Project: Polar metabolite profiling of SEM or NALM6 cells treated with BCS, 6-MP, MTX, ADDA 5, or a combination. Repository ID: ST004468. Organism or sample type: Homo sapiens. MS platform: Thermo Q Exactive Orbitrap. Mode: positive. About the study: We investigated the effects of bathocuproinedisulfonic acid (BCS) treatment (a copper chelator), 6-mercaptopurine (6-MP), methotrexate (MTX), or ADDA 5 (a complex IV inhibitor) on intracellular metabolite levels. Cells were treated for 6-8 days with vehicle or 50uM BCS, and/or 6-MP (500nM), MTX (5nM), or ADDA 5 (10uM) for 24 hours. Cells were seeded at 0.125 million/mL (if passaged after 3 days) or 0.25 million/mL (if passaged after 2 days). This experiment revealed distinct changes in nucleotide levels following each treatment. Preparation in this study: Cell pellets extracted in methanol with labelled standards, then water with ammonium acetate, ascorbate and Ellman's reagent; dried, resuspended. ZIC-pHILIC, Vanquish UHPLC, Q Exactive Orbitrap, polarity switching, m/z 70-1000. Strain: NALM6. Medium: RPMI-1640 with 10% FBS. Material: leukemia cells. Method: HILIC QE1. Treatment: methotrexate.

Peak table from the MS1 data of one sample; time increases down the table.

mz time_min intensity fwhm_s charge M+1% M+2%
181.108 3.44 1.8e5 16 - - -
443.092 3.44 1.3e5 27 - - -
416.013 3.44 1.2e5 16 - - -
100.039 3.44 9.3e4 14 - - -
84.055 3.44 9.3e4 22 - - -
131.034 3.46 6.1e5 13 - - -
188.091 3.46 3.4e5 40 - - -
299.123 3.46 2.5e5 22 - - -
128.070 3.46 2.1e5 84 - - -
279.158 3.46 2.0e5 40 - - -
259.128 3.46 1.9e5 30 - - -
278.113 3.46 1.6e5 29 - - -
440.054 3.46 1.4e5 11 - - -
135.101 3.46 1.3e5 17 - - -
252.107 3.46 1.3e5 11 - - -
147.091 3.46 1.2e5 11 - - -
271.092 3.49 7.2e5 21 - - -
287.123 3.49 5.3e5 48 - - -
73.076 3.49 4.2e5 13 - - -
305.302 3.49 2.7e5 25 - - -
268.092 3.49 2.6e5 56 - - -
233.113 3.49 2.2e5 24 - - -
752.557 3.49 1.1e5 14 - - -
196.108 3.49 9.9e4 14 - - -
393.289 3.49 9.7e4 16 - - -
285.053 3.52 6.9e5 21 1 17 -
218.138 3.52 2.6e5 16 - - -
342.027 3.52 1.2e5 17 - - -
345.129 3.52 9.8e4 16 - - -
282.132 3.52 8.5e4 25 - - -
298.103 3.52 8.5e4 8 - - -
324.017 3.54 1.9e5 21 - - -
216.100 3.54 1.3e5 27 - - -
234.148 3.54 1.3e5 92 - - -
502.243 3.57 1.1e5 78 - - -
359.054 3.57 1.0e5 16 - - -
434.101 3.57 1.0e5 14 - - -
140.034 3.60 5.3e5 19 - - -
230.065 3.60 1.9e5 40 - - -
229.199 3.60 1.2e5 119 - - -
